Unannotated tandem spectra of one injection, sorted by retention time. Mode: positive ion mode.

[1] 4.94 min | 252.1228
[59.050;5% 80.948;10% 196.060;83% 224.092;82% 252.123;100%]

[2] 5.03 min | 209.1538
[84.960;74% 85.963;7% 102.970;17% 120.981;7% 125.986;7% 143.997;21% 145.000;8% 149.060;8% 193.123;5% 209.154;100%]

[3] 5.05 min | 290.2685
[56.050;5% 57.070;4% 58.066;4% 74.060;7% 88.076;8% 118.086;4% 122.081;9% 242.248;40% 243.252;3% 290.269;100%]

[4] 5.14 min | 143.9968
[56.965;11% 70.013;11% 79.018;100% 84.960;49% 88.023;63% 97.028;3% 102.970;12% 120.981;7% 121.966;10% 122.019;13%]

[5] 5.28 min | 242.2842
[57.070;18% 65.087;1% 71.086;22% 130.159;10% 159.970;2% 197.012;1% 242.284;100%]

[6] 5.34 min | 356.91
[90.977;100% 220.935;67% 288.922;19%]

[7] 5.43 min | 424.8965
[90.977;100% 91.928;5% 158.964;4% 220.935;66% 288.922;36%]

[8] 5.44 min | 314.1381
[149.060;17% 268.096;100% 269.101;12% 286.107;64%]

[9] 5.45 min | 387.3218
[70.065;24% 115.087;100% 116.070;11% 133.097;3% 351.302;4% 369.312;7%]

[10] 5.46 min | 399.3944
[64.978;5% 71.086;4% 83.086;7% 100.112;81% 117.139;21% 194.934;4% 364.359;7% 381.384;100% 382.387;14% 399.394;57%]

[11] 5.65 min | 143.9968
[56.965;11% 70.013;13% 79.018;100% 84.960;31% 88.023;68% 97.028;3% 102.970;7% 120.981;4% 121.966;15% 122.019;6%]

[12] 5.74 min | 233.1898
[57.070;3% 111.120;2% 164.930;2% 167.882;2% 176.941;2% 210.951;3% 217.159;10% 224.098;2% 233.190;100%]

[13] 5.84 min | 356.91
[90.977;100% 158.964;5% 220.935;54% 288.922;21%]

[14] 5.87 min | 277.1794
[57.070;51% 147.044;71% 148.048;3% 165.055;100% 166.058;3% 203.107;22% 221.117;48%]

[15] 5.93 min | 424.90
[90.977;100% 220.935;79% 288.921;32%]

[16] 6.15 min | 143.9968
[56.965;12% 62.929;5% 70.013;12% 79.018;100% 84.960;23% 88.023;68% 102.970;6% 121.966;31% 122.019;3%]

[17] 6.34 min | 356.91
[90.977;100% 220.935;58% 288.922;23%]

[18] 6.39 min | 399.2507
[55.055;38% 57.070;100% 64.978;20% 83.086;35% 98.984;18% 101.096;47% 143.010;18% 199.073;96% 262.923;17% 299.161;39%]

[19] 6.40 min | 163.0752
[84.959;10% 100.024;19% 104.876;4% 105.034;100% 113.964;16% 116.966;20% 131.974;6% 139.982;34% 140.030;9% 163.075;28%]

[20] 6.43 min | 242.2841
[57.070;43% 71.086;35% 85.101;21% 242.284;100%]

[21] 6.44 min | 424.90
[90.977;100% 220.935;60% 288.922;35%]

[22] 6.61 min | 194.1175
[58.066;18% 107.049;3% 135.044;56% 136.047;2% 194.118;100%]

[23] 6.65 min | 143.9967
[56.965;11% 62.929;6% 70.013;14% 79.018;100% 84.960;16% 88.023;69% 97.028;4% 102.970;5% 121.966;35%]

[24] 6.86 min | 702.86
[90.977;61% 91.926;4% 135.911;5% 137.854;4% 158.964;58% 226.952;100% 362.928;6% 510.842;4% 599.718;4% 678.810;5%]

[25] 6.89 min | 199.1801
[55.935;7% 74.097;67% 90.977;49% 100.076;19% 128.951;36% 135.945;9% 146.961;27% 158.154;100% 158.962;18% 199.180;26%]

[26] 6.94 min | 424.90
[90.977;100% 220.935;77% 288.921;36%]

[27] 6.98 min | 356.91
[90.977;100% 220.935;61% 288.921;22%]

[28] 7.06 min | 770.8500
[52.067;3% 90.977;45% 92.011;3% 158.964;50% 189.025;4% 202.765;5% 226.952;100% 263.977;4% 362.926;19%]

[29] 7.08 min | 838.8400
[90.977;43% 158.964;65% 226.952;100% 301.714;6% 362.926;23% 430.912;13% 446.808;5% 622.525;6%]

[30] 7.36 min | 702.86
[90.977;59% 158.964;60% 226.952;100% 294.939;4% 362.928;10%]

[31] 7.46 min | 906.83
[88.980;4% 90.977;34% 158.964;56% 226.952;100% 226.974;5% 294.938;5% 361.716;5% 362.927;7% 367.782;4% 641.027;5%]

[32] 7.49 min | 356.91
[90.977;100% 158.964;4% 220.935;60% 288.922;17%]

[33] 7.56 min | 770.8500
[90.977;41% 158.964;53% 226.952;100% 294.939;3% 362.928;12% 430.914;3%]

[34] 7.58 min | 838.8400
[90.977;43% 158.964;52% 226.952;100% 362.928;21% 430.914;13%]

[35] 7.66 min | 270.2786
[57.070;22% 60.045;2% 71.086;29% 135.002;5% 158.154;44% 270.279;100%]

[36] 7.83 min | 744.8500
[64.978;52% 90.977;8% 158.964;6% 168.163;4% 200.952;100% 226.952;7% 248.252;5% 336.927;21% 708.430;5% 710.239;5%]

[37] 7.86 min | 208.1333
[84.960;100% 102.970;20% 120.981;7% 125.986;10% 143.997;40% 149.060;16% 162.007;4% 165.114;9% 208.133;10%]

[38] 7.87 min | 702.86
[90.977;57% 158.964;64% 226.952;100% 362.927;13%]

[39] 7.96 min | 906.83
[90.977;46% 158.964;52% 226.952;100% 362.926;19% 430.913;10%]

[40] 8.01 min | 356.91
[73.961;4% 90.977;100% 95.064;4% 154.192;4% 161.048;5% 162.212;4% 220.935;59% 288.922;19%]

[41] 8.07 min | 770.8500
[90.977;46% 158.964;51% 226.952;100% 294.938;5% 362.927;15% 430.915;6%]

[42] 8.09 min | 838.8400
[90.977;39% 158.964;53% 226.952;100% 294.939;3% 362.928;20% 430.913;12%]

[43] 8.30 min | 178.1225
[58.066;20% 88.022;10% 91.054;11% 119.049;53% 178.122;100%]

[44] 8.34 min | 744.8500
[64.978;51% 90.977;6% 127.062;4% 158.964;7% 200.952;100% 226.951;14% 336.925;22% 378.396;4% 469.127;4% 685.232;4%]

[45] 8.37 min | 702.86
[90.977;48% 158.964;54% 226.952;100% 294.937;3% 362.927;12%]

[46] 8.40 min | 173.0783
[72.081;15% 86.097;4% 130.039;35% 130.061;19% 173.079;100%]

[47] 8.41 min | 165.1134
[59.061;10% 83.060;21% 107.060;42% 120.081;15% 124.087;100% 125.071;8% 125.082;4% 148.087;40% 165.114;26%]

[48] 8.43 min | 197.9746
[56.932;5% 62.982;100% 88.039;5% 90.977;8% 104.945;5% 129.988;63% 139.052;6%]

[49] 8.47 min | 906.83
[90.977;40% 158.964;50% 226.952;100% 362.926;14% 430.914;13%]

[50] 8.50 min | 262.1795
[56.956;4% 58.065;11% 67.922;4% 78.957;4% 82.922;4% 90.976;8% 108.968;5% 240.073;5% 262.180;100%]

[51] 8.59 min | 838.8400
[90.977;42% 158.964;51% 226.952;100% 362.926;19% 430.914;9%]

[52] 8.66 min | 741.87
[90.977;31% 129.988;85% 158.964;35% 197.976;12% 226.951;47% 265.962;100% 273.799;6% 345.847;6% 401.936;10% 569.907;7%]

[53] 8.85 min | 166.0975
[59.061;5% 83.061;7% 84.960;4% 107.060;15% 120.081;7% 124.087;100% 125.071;10% 125.082;6% 148.087;18% 166.097;30%]

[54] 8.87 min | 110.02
[77.999;4% 86.007;3% 87.004;100% 88.004;7% 96.009;13% 97.009;5%]

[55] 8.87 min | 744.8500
[51.034;4% 64.978;54% 90.977;13% 200.952;100% 260.226;6% 336.927;23% 395.179;6% 453.877;6%]

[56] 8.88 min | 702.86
[90.977;50% 158.964;57% 226.952;100% 294.940;4% 362.927;14%]

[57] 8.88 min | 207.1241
[80.948;19% 83.061;21% 115.964;5% 124.087;36% 148.087;20% 149.060;25% 165.114;100% 166.097;27% 190.097;6% 207.124;28%]

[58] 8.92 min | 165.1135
[59.061;9% 80.948;4% 83.061;21% 107.060;36% 120.081;5% 124.087;100% 125.071;6% 125.082;4% 148.087;37% 165.113;28%]

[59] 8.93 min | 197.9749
[62.982;100% 84.099;3% 90.977;6% 104.049;3% 129.988;88%]

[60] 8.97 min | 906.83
[90.977;36% 158.964;48% 226.952;100% 362.927;15% 430.915;8%]

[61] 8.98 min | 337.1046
[64.978;9% 90.977;32% 122.906;5% 158.965;19% 161.877;5% 184.889;100% 193.101;5% 294.813;5% 321.078;5% 337.108;23%]

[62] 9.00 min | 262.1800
[58.066;19% 186.845;4% 189.090;6% 262.180;100%]

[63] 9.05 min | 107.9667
[86.006;100% 88.018;82%]

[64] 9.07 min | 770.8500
[90.977;48% 158.964;56% 226.952;100% 362.928;13% 430.911;6%]

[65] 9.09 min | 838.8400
[90.977;40% 158.964;51% 226.951;100% 362.926;17% 430.913;10%]

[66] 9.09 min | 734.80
[79.045;4% 90.977;58% 103.851;5% 158.964;52% 181.096;5% 194.093;6% 226.952;100% 362.927;7% 429.653;5% 493.997;6%]

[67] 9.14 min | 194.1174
[58.066;18% 107.049;3% 135.044;54% 136.048;2% 194.118;100%]

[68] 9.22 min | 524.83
[184.889;100% 252.876;84% 252.902;3% 320.863;41% 388.845;3%]

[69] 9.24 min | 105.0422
[58.066;6% 62.930;15% 64.016;100% 64.928;16% 103.113;3%]

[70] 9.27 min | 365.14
[62.982;16% 68.020;3% 78.022;3% 90.977;60% 92.981;12% 129.988;100% 158.964;18% 160.969;16% 226.949;4% 365.137;27%]

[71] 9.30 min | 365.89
[62.982;18% 90.977;38% 92.981;4% 129.988;100% 158.965;7% 160.876;4% 184.889;7%]

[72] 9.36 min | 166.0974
[59.061;3% 83.060;9% 107.060;7% 120.081;4% 124.087;100% 125.072;8% 125.081;6% 125.090;3% 148.087;12% 166.097;31%]

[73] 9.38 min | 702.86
[90.977;44% 158.964;60% 226.952;100% 294.938;5% 362.927;14%]

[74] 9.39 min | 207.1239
[83.061;21% 124.087;30% 148.087;18% 149.060;9% 165.114;100% 166.098;16% 190.097;3% 207.124;21%]

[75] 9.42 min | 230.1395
[90.977;3% 106.130;3% 148.087;10% 184.889;27% 189.114;15% 193.007;3% 230.140;100%]

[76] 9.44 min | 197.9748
[59.998;3% 62.982;100% 90.976;3% 91.054;4% 104.049;3% 129.988;76%]

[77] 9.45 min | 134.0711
[64.928;30% 73.912;4% 123.964;39% 134.071;100%]

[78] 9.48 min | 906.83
[90.977;35% 104.136;3% 158.964;51% 180.055;3% 226.952;100% 362.925;24% 430.915;14%]

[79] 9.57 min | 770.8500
[90.977;48% 158.964;58% 226.952;100% 294.937;3% 362.927;18% 430.915;5%]

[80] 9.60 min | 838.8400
[90.977;38% 158.964;47% 226.951;100% 362.925;22% 430.916;10% 539.451;3% 664.549;3% 692.013;4%]

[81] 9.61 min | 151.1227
[70.994;4% 109.076;8% 124.076;5% 124.087;10% 151.123;100%]

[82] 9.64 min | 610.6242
[220.105;7% 281.295;35% 282.278;100% 299.305;9% 309.326;37% 310.309;84% 311.313;9% 327.338;26% 565.568;28% 566.574;7%]

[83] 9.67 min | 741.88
[62.982;5% 90.977;49% 129.988;91% 158.964;53% 197.975;23% 226.952;60% 265.962;100% 401.936;7% 616.726;4% 710.404;4%]

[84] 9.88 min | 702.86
[90.977;54% 158.964;62% 226.952;100% 294.938;4% 362.927;14%]

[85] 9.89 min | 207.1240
[83.060;15% 124.087;19% 148.087;14% 165.114;100% 166.097;11% 207.124;14%]

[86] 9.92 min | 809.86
[90.977;38% 129.988;72% 158.964;46% 197.975;22% 226.951;75% 265.962;100% 313.376;7% 401.931;9% 578.486;7% 621.232;7%]

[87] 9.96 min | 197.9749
[62.982;100% 90.977;10% 104.049;3% 129.988;88%]

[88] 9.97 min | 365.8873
[62.982;29% 90.977;23% 91.027;4% 129.988;100% 130.074;4% 329.775;4%]

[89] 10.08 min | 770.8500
[90.977;44% 158.964;59% 226.952;100% 256.943;3% 362.926;16% 388.175;3% 632.716;3% 636.759;3% 698.201;3%]

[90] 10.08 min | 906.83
[90.977;41% 158.964;48% 226.952;100% 362.928;11% 430.917;12% 639.027;7% 667.443;8% 849.632;8% 871.763;8%]

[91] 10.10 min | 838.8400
[90.977;35% 100.118;5% 157.911;6% 158.964;55% 226.951;100% 362.927;24% 430.913;9% 565.183;6% 695.635;6% 741.270;6%]

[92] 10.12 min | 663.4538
[57.070;23% 200.097;5% 327.080;33% 383.139;39% 439.204;57% 495.266;100% 496.271;17% 551.329;52% 607.390;9%]

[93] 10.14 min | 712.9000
[62.982;9% 90.977;11% 129.988;100% 158.964;7% 197.976;9% 265.962;50% 280.144;6% 292.365;5% 304.973;23% 390.287;5%]

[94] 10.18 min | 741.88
[62.982;5% 90.977;35% 129.988;76% 158.964;44% 190.061;4% 197.974;23% 226.952;75% 265.962;100% 362.928;4% 401.937;7%]

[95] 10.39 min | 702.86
[90.977;62% 158.964;66% 226.952;100% 294.938;4% 362.926;13% 478.982;3%]

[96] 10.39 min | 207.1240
[83.060;16% 124.087;23% 148.087;12% 165.114;100% 166.098;13% 207.124;18%]

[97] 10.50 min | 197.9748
[62.982;100% 90.977;4% 96.899;3% 129.988;98%]

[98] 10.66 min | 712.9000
[62.982;10% 94.023;6% 129.988;100% 171.110;6% 197.975;11% 236.987;9% 265.963;68% 304.972;29% 410.809;6% 644.823;8%]

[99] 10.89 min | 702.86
[61.003;5% 90.977;59% 158.964;64% 226.952;100% 311.059;6% 470.180;6% 590.320;6%]

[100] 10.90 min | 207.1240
[83.061;20% 124.087;25% 148.087;12% 165.114;100% 166.097;13% 207.124;15%]

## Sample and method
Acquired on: Q Exactive
Run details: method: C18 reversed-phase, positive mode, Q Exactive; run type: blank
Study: SEED - Hyperbaric
MassIVE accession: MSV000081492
